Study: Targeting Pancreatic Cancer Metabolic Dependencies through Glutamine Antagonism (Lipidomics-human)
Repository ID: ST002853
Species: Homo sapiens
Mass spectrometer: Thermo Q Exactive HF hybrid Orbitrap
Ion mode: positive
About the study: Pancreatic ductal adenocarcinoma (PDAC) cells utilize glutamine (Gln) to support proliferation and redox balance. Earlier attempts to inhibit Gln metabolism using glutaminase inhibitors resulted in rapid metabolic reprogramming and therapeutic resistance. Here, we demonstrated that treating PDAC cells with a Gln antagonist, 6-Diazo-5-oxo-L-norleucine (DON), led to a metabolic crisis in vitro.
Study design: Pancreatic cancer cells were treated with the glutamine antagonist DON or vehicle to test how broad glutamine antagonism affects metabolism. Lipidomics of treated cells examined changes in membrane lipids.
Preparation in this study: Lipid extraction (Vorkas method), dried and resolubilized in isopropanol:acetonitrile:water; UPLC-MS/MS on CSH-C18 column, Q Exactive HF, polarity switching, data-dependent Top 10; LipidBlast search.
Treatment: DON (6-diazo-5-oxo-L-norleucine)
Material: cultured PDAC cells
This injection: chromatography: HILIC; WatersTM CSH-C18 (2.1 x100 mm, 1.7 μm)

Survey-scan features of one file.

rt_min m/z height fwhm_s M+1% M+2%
4.47 202.1186 3.9e4 13 - -
4.47 77.7430 2.8e4 24 - -
4.49 99.0921 6.7e4 230 - -
4.49 127.0503 4.6e4 30 - -
4.49 121.4689 3.7e4 14 - -
4.49 90.0555 3.2e4 23 - -
4.49 77.7652 3.1e4 23 - -
4.52 168.0689 1.8e5 7 - -
4.52 98.0718 1.6e5 5 - -
4.52 97.0765 1.3e5 168 - -
4.52 122.0716 1.1e5 5 - -
4.52 112.0873 1.0e5 5 - -
4.52 125.0823 9.2e4 153 - -
4.52 85.0767 6.9e4 208 - -
4.52 123.0315 6.4e4 12 - -
4.52 140.0819 5.9e4 5 - -
4.52 113.0713 4.0e4 25 - -
4.52 121.5124 3.7e4 16 - -
4.52 149.0824 3.6e4 12 - -
4.52 163.0979 2.8e4 5 - -
4.52 136.0870 2.8e4 5 - -
4.52 121.4902 2.3e4 11 - -
4.54 212.1503 4.6e4 36 - -
4.54 145.0134 3.6e4 86 - -
4.54 167.1314 2.9e4 22 - -
4.56 97.0402 1.2e5 16 - -
4.56 199.1077 5.2e4 45 - -
4.56 168.0900 2.5e4 22 - -
4.58 230.1497 6.0e4 28 - -
4.58 167.0547 2.6e4 9 - -
4.61 217.1182 2.0e5 43 - -
4.61 239.1000 8.4e4 41 - -
4.63 152.0498 8.9e4 29 - -
4.63 120.0658 5.6e4 20 - -
4.65 262.1755 3.6e4 43 - -
4.65 112.0760 3.6e4 37 - -
4.67 139.0978 3.4e4 26 - -
4.72 285.3339 6.6e4 53 - -
4.74 280.2742 8.4e4 43 - -
4.74 172.0969 5.1e4 39 - -
4.74 157.1336 3.5e4 23 - -
4.74 265.9599 3.3e4 60 - -
4.74 121.5136 3.2e4 22 - -
4.74 77.7661 2.6e4 20 - -
4.76 138.0551 5.8e4 19 - -
4.76 126.0663 5.3e4 46 - -
4.76 344.9272 4.0e4 51 - -
4.76 103.0328 2.4e4 12 - -
4.79 109.0764 5.8e4 33 - -
4.79 161.0922 3.9e4 23 - -
4.79 77.7439 2.5e4 10 - -
4.81 263.0957 8.7e4 26 13 -
4.81 250.0931 3.7e4 23 - -
4.83 180.0447 1.5e5 38 - -
4.83 69.0455 1.2e5 14 - -
4.83 84.0451 3.9e4 39 - -
4.83 121.4707 3.2e4 18 - -
4.83 121.5152 3.0e4 5 - -
4.86 242.2224 7.3e4 71 - -
4.88 159.0951 4.0e4 20 - -
4.88 304.9147 3.5e4 118 - -
4.92 77.7665 2.5e4 14 - -
4.95 225.9479 1.4e5 103 - -
4.95 212.1517 4.7e4 16 - -
4.97 102.0918 1.2e5 33 - -
4.99 121.5138 2.9e4 11 - -
5.01 144.9505 4.3e4 8 - -
5.01 140.0819 2.5e4 37 - -
5.04 246.1697 1.7e5 30 10 -
5.04 227.0564 3.5e4 23 - -
5.04 205.0640 3.1e4 30 - -
5.04 346.9250 2.3e4 62 - -
5.06 302.9169 7.9e4 122 - -
5.08 87.0559 7.0e4 16 - -
5.10 121.0399 1.5e5 23 - -
5.10 144.9276 5.1e4 75 - -
5.10 202.2312 4.5e4 8 - -
5.10 121.5162 3.9e4 19 - -
5.13 170.1205 8.8e4 18 - -
5.13 139.0502 8.7e4 16 - -
5.13 256.2995 6.5e4 45 - -
5.13 116.0708 6.1e4 42 - -
5.13 77.7675 3.1e4 11 - -
5.13 185.1649 2.4e4 23 - -
5.15 170.0408 1.1e5 15 - -
5.15 172.0853 3.9e4 16 - -
5.15 257.0562 2.7e4 27 - -
5.15 77.7784 2.3e4 20 - -
5.17 146.0271 4.3e4 22 - -
5.19 196.0778 3.3e4 16 - -
5.19 140.1433 2.6e4 27 - -
5.22 134.0812 1.0e5 16 - -
5.22 124.0759 9.3e4 18 - -
5.22 106.0866 6.6e4 22 - -
5.22 359.2395 6.0e4 157 21 -
5.22 121.4716 4.0e4 19 - -
5.22 274.0544 3.3e4 18 - -
5.22 121.4941 2.5e4 29 - -
5.22 171.0785 2.4e4 15 - -
5.24 235.0745 9.5e4 26 - -
